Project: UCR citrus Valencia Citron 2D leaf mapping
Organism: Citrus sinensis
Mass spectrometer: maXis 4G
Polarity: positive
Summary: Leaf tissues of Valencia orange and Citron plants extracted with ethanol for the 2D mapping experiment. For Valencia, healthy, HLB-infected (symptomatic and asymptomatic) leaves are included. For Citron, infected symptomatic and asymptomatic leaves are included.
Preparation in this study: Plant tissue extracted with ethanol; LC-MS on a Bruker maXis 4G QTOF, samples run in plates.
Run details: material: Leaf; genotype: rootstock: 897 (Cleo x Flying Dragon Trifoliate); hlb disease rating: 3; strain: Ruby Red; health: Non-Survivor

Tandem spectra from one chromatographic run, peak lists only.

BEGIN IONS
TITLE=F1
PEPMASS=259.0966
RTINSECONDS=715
259.0933 999
257.1647 53
256.8636 111
249.9086 67
243.0627 164
242.1728 47
238.8751 38
236.8929 53
234.1296 76
229.0482 149
227.0660 123
227.0125 61
216.0725 50
212.8793 64
210.8827 41
205.0567 143
203.0269 50
202.0237 73
200.0488 126
194.8706 96
193.8672 117
189.0522 50
185.0800 64
171.0238 41
161.0576 61
END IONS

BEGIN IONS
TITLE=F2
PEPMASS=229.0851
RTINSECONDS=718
229.0827 999
214.0611 84
213.0548 42
211.1757 81
211.0789 45
205.9908 73
201.0532 39
187.0394 47
186.9773 148
175.0350 61
172.0840 61
169.0659 67
165.9555 81
163.9615 73
155.0363 67
147.0423 73
119.9731 42
119.0555 56
90.9770 117
END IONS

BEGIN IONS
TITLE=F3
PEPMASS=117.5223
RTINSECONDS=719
98.9634 999
95.9468 392
76.9326 571
END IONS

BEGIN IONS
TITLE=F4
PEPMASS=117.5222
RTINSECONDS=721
114.0207 739
112.9524 360
94.9423 999
END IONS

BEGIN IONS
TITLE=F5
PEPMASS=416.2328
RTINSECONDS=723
416.2346 266
410.1839 280
409.2697 182
338.1489 148
336.1439 330
335.1519 615
332.1526 394
314.1119 148
311.0259 187
286.1279 999
265.0754 153
261.2184 256
258.0638 197
249.0873 153
227.0524 172
225.0149 167
209.0411 167
208.9934 192
173.9728 187
163.1393 157
154.9999 241
135.1608 148
121.0916 143
119.0811 207
118.9654 157
109.1026 143
93.0692 340
79.0554 207
END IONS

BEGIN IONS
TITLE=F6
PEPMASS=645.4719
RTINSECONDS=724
645.4712 999
643.9398 11
636.1743 12
590.4434 10
547.3951 14
542.1887 12
534.3885 21
518.3142 16
517.3849 17
457.3287 16
445.0117 11
392.1732 11
390.2201 11
389.2315 93
387.2051 10
351.8247 12
350.2439 12
333.2033 109
333.1428 11
314.2803 24
313.2740 17
277.2071 12
259.1372 10
199.1972 16
197.0763 11
184.1211 17
121.0636 14
98.9300 12
END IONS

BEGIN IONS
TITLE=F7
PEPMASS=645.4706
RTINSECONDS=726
645.4691 999
643.5112 33
643.4515 38
643.3917 14
643.3474 15
642.4974 14
642.4480 46
593.6021 22
591.8710 19
439.0964 17
390.2399 24
389.2345 63
366.1807 14
348.2283 17
334.2014 14
333.2190 25
333.1922 17
326.0786 20
313.2699 23
307.2978 14
293.7029 20
293.0944 14
283.0959 16
177.0887 14
176.1054 15
165.0563 15
153.1262 15
130.0781 15
END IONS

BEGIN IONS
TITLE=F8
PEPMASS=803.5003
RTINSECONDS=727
803.4996 154
801.5693 49
801.5202 41
800.5272 359
800.4078 41
799.5236 999
799.3824 51
521.2968 100
520.2963 49
519.2925 53
497.3061 76
391.1944 49
336.2634 65
335.2556 76
149.1333 43
END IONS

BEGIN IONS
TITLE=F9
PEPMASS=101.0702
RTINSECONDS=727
101.0707 999
98.0063 52
END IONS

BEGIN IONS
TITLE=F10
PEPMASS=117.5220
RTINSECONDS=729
75.0532 999
END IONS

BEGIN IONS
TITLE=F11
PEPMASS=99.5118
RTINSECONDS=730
97.0092 999
88.0021 935
END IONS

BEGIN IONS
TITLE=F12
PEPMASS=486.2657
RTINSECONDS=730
486.2644 217
484.7612 222
483.9265 105
391.1639 125
359.1431 503
358.1420 999
356.6669 128
356.1526 186
335.1503 294
332.1490 176
331.1111 110
323.1045 227
311.0987 107
310.0970 440
239.2364 107
225.0438 110
189.0025 138
188.9694 207
181.0266 133
174.9902 112
163.0588 169
157.0146 105
150.9707 133
145.0529 146
139.1146 118
135.1139 112
91.0385 353
85.0267 215
END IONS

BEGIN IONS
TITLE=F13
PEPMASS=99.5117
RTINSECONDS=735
97.0072 999
88.0054 672
78.9976 500
END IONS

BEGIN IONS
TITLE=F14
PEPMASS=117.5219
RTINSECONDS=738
115.9687 999
94.9368 599
76.9322 633
END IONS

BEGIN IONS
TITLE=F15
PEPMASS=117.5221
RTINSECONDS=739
94.9470 999
85.0390 741
76.9321 741
END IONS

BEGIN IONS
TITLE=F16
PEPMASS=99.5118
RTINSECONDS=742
97.9992 120
97.0087 999
89.0027 156
88.0018 387
74.9356 110
END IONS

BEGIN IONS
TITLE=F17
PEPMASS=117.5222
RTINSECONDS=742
95.9432 676
93.9577 548
76.9331 999
END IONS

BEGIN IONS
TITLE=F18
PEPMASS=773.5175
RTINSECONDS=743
773.5163 999
771.5071 34
771.1264 31
750.9817 24
724.6654 33
682.6548 26
649.4295 28
607.2876 24
590.4881 51
524.3179 24
521.3056 38
520.3022 44
519.3061 56
495.2839 61
482.3774 24
414.7996 24
312.2659 44
261.2171 60
237.2240 26
215.1513 28
201.0402 24
196.9978 24
196.1184 26
184.0724 66
161.0927 23
145.0851 53
125.0944 27
87.0411 40
END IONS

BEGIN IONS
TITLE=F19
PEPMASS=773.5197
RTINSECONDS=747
773.5151 999
771.5010 49
770.5302 65
729.4952 44
713.9882 44
708.7811 41
707.9675 43
665.5334 54
612.5620 50
602.5443 44
600.4796 49
598.6581 47
589.3702 52
572.4997 47
531.4188 65
520.3000 60
519.2895 46
498.9129 58
495.2901 72
393.2151 43
370.7179 52
332.0493 44
313.2590 47
213.0058 54
184.0717 55
147.1237 47
147.0842 44
87.0433 50
END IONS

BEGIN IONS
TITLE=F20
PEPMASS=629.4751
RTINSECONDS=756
629.4764 999
623.3601 27
610.8885 18
592.4955 17
566.7872 18
559.3911 34
545.6739 24
522.5425 18
468.3047 21
448.1167 18
422.6796 18
373.2441 38
373.1951 16
351.2481 20
318.2072 16
317.2126 25
308.8332 19
306.9005 16
295.9854 17
207.2110 16
180.1424 20
162.0092 20
161.0615 21
154.9704 17
139.1136 19
134.1060 20
81.0708 18
80.9458 17
END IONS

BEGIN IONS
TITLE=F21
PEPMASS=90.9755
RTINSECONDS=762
88.8328 411
88.3974 382
76.5030 999
END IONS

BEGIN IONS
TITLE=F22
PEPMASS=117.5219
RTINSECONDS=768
102.9553 599
100.0385 657
98.9589 571
94.9455 485
76.9303 856
76.0426 999
END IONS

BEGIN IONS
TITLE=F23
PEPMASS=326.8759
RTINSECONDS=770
325.3331 147
302.8687 122
295.6817 128
286.9623 122
286.9044 128
285.9084 211
283.1586 154
283.0323 167
279.9043 416
271.0999 128
262.8943 173
261.8953 641
261.8570 269
253.9039 147
252.9070 135
245.8785 154
233.9004 192
229.8909 122
228.8922 275
215.8940 141
213.0585 186
192.8709 468
184.8933 288
179.0840 154
161.0156 147
158.9638 999
112.1208 199
90.9750 468
END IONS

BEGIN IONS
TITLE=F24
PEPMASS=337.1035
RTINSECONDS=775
337.1045 999
335.2042 71
335.1226 55
291.2548 134
259.9300 75
254.0959 79
250.1368 186
215.0640 59
190.9109 87
188.0318 51
175.9919 79
120.0844 118
115.9659 107
88.8766 79
END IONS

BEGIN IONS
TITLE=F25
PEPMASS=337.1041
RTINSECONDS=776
337.1013 999
335.3008 64
309.0571 64
296.1326 103
294.1034 76
292.8611 76
277.2891 56
256.1176 76
249.8434 68
213.2610 56
212.7511 103
190.8912 68
184.8723 80
170.0934 127
168.0596 80
111.0476 123
END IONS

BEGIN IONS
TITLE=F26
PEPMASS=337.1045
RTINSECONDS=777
337.1062 999
335.2597 223
335.2311 109
335.1156 158
333.9748 104
317.2313 84
317.1263 64
293.1308 163
281.1385 69
279.2304 99
231.0663 173
218.8531 59
209.1133 84
193.0347 158
190.9057 193
158.9569 168
151.1441 139
140.0653 79
114.0915 134
END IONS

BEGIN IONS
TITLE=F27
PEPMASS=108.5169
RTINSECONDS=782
106.0130 826
97.0054 999
END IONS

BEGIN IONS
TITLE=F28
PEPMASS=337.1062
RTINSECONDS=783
337.1060 999
335.2084 81
295.1352 73
292.8542 65
290.8736 65
266.8221 50
259.0443 69
196.0135 100
165.9241 96
161.1345 131
125.0309 61
123.1190 88
82.9419 50
80.9494 58
END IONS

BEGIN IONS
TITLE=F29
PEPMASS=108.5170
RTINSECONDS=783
108.5148 818
99.5115 726
97.0141 954
88.0040 999
END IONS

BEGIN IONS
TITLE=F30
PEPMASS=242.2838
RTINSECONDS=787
242.2814 999
217.8982 60
198.9532 112
198.2187 94
189.0556 52
187.0327 49
163.1343 86
162.9035 120
158.9641 90
139.0754 101
131.0500 86
98.0930 64
85.0997 180
END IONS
